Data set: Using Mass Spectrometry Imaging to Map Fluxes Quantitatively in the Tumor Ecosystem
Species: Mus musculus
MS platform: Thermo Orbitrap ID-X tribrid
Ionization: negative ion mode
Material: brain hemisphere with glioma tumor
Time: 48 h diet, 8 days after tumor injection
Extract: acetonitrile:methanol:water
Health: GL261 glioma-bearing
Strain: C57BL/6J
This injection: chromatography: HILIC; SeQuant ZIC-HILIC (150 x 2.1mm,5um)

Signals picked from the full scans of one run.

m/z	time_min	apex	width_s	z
87.009	4.18	1.0e4	13	-
325.032	4.18	8.0e3	14	-
256.237	4.18	7.8e3	109	-
614.282	4.18	7.2e3	13	2
839.215	4.18	5.9e3	7	-
152.994	4.18	4.5e3	9	-
621.545	4.18	4.5e3	20	2
330.069	4.18	4.0e3	9	-
421.077	4.18	3.8e3	7	-
803.237	4.18	3.8e3	7	-
819.388	4.18	3.4e3	29	3
237.025	4.18	3.4e3	20	-
449.024	4.18	3.0e3	18	-
327.029	4.18	2.8e3	14	-
304.047	4.18	2.8e3	11	-
114.020	4.18	2.6e3	58	-
593.115	4.18	2.4e3	11	-
614.033	4.18	2.1e3	24	-
154.087	4.18	1.8e3	80	-
130.957	4.18	1.7e3	11	-
91.021	4.21	2.1e4	11	-
136.890	4.21	1.0e4	13	-
208.983	4.21	1.0e4	16	-
99.008	4.21	7.2e3	24	-
614.288	4.21	7.0e3	20	2
173.496	4.21	6.1e3	16	-
96.969	4.21	5.8e3	9	-
226.009	4.21	4.9e3	16	-
121.029	4.21	4.6e3	35	-
111.008	4.21	3.9e3	35	-
397.080	4.21	3.5e3	11	-
230.103	4.21	2.8e3	9	-
399.077	4.21	2.5e3	16	-
127.051	4.21	2.4e3	11	-
115.004	4.21	2.3e3	29	-
247.004	4.21	1.6e3	20	-
132.030	4.24	9.5e3	7	-
197.808	4.24	9.2e3	27	-
137.892	4.24	7.5e3	25	-
196.065	4.24	7.3e3	13	-
75.009	4.24	6.6e3	7	-
88.040	4.24	6.1e3	17	-
199.805	4.24	4.7e3	29	-
111.056	4.24	2.4e3	9	-
187.098	4.27	2.0e4	9	-
228.010	4.27	1.8e4	25	-
92.928	4.27	1.6e4	9	-
119.035	4.27	1.1e4	9	-
102.020	4.27	7.1e3	11	-
94.983	4.27	5.8e3	6	-
83.014	4.27	5.5e3	13	-
259.130	4.27	4.1e3	11	-
365.083	4.27	3.4e3	11	-
167.837	4.27	3.4e3	22	-
110.037	4.27	3.3e3	9	-
116.035	4.27	2.8e3	92	-
93.045	4.27	2.4e3	16	-
153.868	4.27	1.8e3	27	-
211.986	4.27	1.7e3	27	-
71.014	4.30	1.5e4	30	-
134.865	4.30	1.4e4	22	-
221.082	4.30	1.1e4	11	-
127.897	4.30	4.0e3	58	-
162.982	4.30	3.1e3	15	-
169.834	4.30	2.8e3	22	-
162.839	4.30	1.8e3	22	-
138.860	4.30	1.6e3	16	-
324.058	4.30	1.5e3	9	-
98.967	4.33	2.3e4	16	-
163.061	4.33	1.4e4	9	-
124.988	4.33	7.6e3	11	-
174.957	4.33	3.7e3	37	-
177.041	4.33	2.8e3	15	-
615.041	4.33	2.5e3	24	-
709.690	4.33	1.9e3	13	-
327.057	4.37	3.1e4	7	1
179.056	4.37	2.9e4	9	1
229.997	4.37	2.3e4	22	1
94.925	4.37	1.5e4	15	-
246.057	4.37	1.1e4	18	-
181.029	4.37	7.6e3	6	1
187.061	4.37	7.6e3	11	-
239.004	4.37	7.2e3	9	-
136.863	4.37	7.1e3	11	-
316.981	4.37	6.9e3	9	-
266.090	4.37	6.1e3	13	-
248.054	4.37	4.3e3	13	-
245.007	4.37	3.9e3	22	-
142.997	4.37	3.5e3	9	-
96.922	4.37	2.9e3	9	-
143.071	4.37	2.8e3	15	-
133.014	4.37	2.8e3	41	-
193.072	4.37	2.4e3	9	-
288.779	4.37	2.4e3	24	-
108.902	4.37	2.2e3	11	-
96.993	4.37	2.1e3	22	-
128.999	4.37	2.1e3	13	-
394.959	4.37	1.9e3	7	-
130.996	4.37	1.8e3	9	-
293.115	4.37	1.7e3	9	-
160.842	4.37	1.7e3	25	-
238.007	4.37	1.6e3	7	-
335.044	4.37	1.6e3	11	-
790.544	4.37	1.5e3	19	-
308.995	4.37	1.5e3	7	-
208.935	4.40	3.2e4	7	-
228.990	4.40	3.0e4	9	-
199.038	4.40	2.6e4	7	1
132.868	4.40	2.5e4	22	-
148.043	4.40	1.6e4	13	-
134.865	4.40	1.3e4	13	-
125.900	4.40	1.1e4	40	-
163.025	4.40	1.0e4	13	-
196.065	4.40	9.8e3	9	-
228.988	4.40	9.2e3	7	-
195.811	4.40	8.0e3	26	-
114.936	4.40	6.7e3	50	-
212.024	4.40	6.0e3	9	-
312.909	4.40	5.6e3	18	1
172.001	4.40	4.7e3	9	-
147.028	4.40	3.9e3	20	-
288.909	4.40	2.8e3	7	-
302.066	4.40	2.6e3	7	-
330.919	4.40	2.4e3	11	-
209.934	4.40	2.3e3	18	-
311.913	4.40	2.2e3	13	-
131.035	4.40	1.8e3	51	-
315.985	4.40	1.7e3	11	-
210.979	4.40	1.7e3	11	-
210.932	4.43	1.1e4	22	-
134.866	4.43	8.5e3	9	-
305.081	4.43	5.4e3	9	-
286.912	4.43	4.2e3	22	-
155.002	4.43	4.1e3	77	-
189.041	4.43	3.9e3	9	-
205.083	4.43	3.5e3	13	-
386.114	4.43	3.5e3	9	-
80.965	4.43	3.5e3	25	-
256.059	4.43	3.0e3	9	-
258.075	4.43	2.8e3	6	-
88.004	4.43	2.4e3	21	-
223.029	4.43	1.7e3	17	-
136.040	4.43	1.5e3	58	-
181.029	4.46	2.7e4	9	1
172.958	4.46	1.3e4	8	-
211.039	4.46	3.9e3	11	-
110.976	4.46	3.4e3	8	-
372.970	4.46	3.4e3	36	-
167.013	4.46	3.0e3	9	-
79.957	4.46	2.6e3	44	-
130.931	4.49	5.7e3	8	-
361.008	4.49	2.5e3	11	-
361.007	4.49	2.1e3	21	-
124.007	4.49	1.6e3	9	-
354.960	4.49	1.5e3	23	-
126.905	4.52	2.4e4	63	-
85.030	4.52	1.3e4	83	-
190.036	4.52	1.1e4	32	-
222.098	4.52	1.1e4	11	-
254.012	4.52	7.5e3	11	-
78.967	4.52	5.5e3	11	-
130.023	4.52	5.0e3	50	-
708.678	4.52	4.6e3	13	-
93.019	4.52	3.7e3	27	-
371.083	4.52	3.5e3	13	-
474.843	4.52	3.4e3	38	-
322.009	4.52	3.0e3	8	-
116.927	4.52	3.0e3	46	-
150.040	4.52	3.0e3	9	-
175.072	4.52	2.9e3	13	-
365.036	4.52	2.6e3	17	-
805.373	4.52	2.5e3	15	-
194.991	4.52	1.6e3	11	-
233.030	4.52	1.6e3	9	-
546.936	4.52	1.5e3	42	-
112.052	4.55	1.8e4	15	1
83.025	4.55	1.2e4	44	-
236.005	4.55	1.1e4	59	-
88.040	4.55	8.8e3	15	-
383.046	4.55	8.8e3	30	1
604.033	4.55	7.0e3	11	2
401.058	4.55	6.8e3	15	-
102.020	4.55	5.2e3	17	-
195.906	4.55	4.2e3	17	-
132.929	4.55	4.0e3	38	-
121.041	4.55	3.5e3	23	-
414.876	4.55	3.4e3	48	-
170.997	4.55	3.3e3	70	-
614.540	4.55	3.3e3	13	-
101.061	4.55	2.8e3	25	-
820.564	4.55	2.1e3	21	-
335.902	4.55	2.1e3	51	-
283.030	4.55	2.1e3	13	-
207.051	4.55	2.1e3	28	-
142.051	4.55	2.1e3	83	-
175.061	4.55	2.0e3	19	-
347.025	4.55	1.7e3	15	-
96.960	4.55	1.7e3	27	-
252.066	4.59	1.5e4	11	-
604.036	4.59	7.6e3	15	2
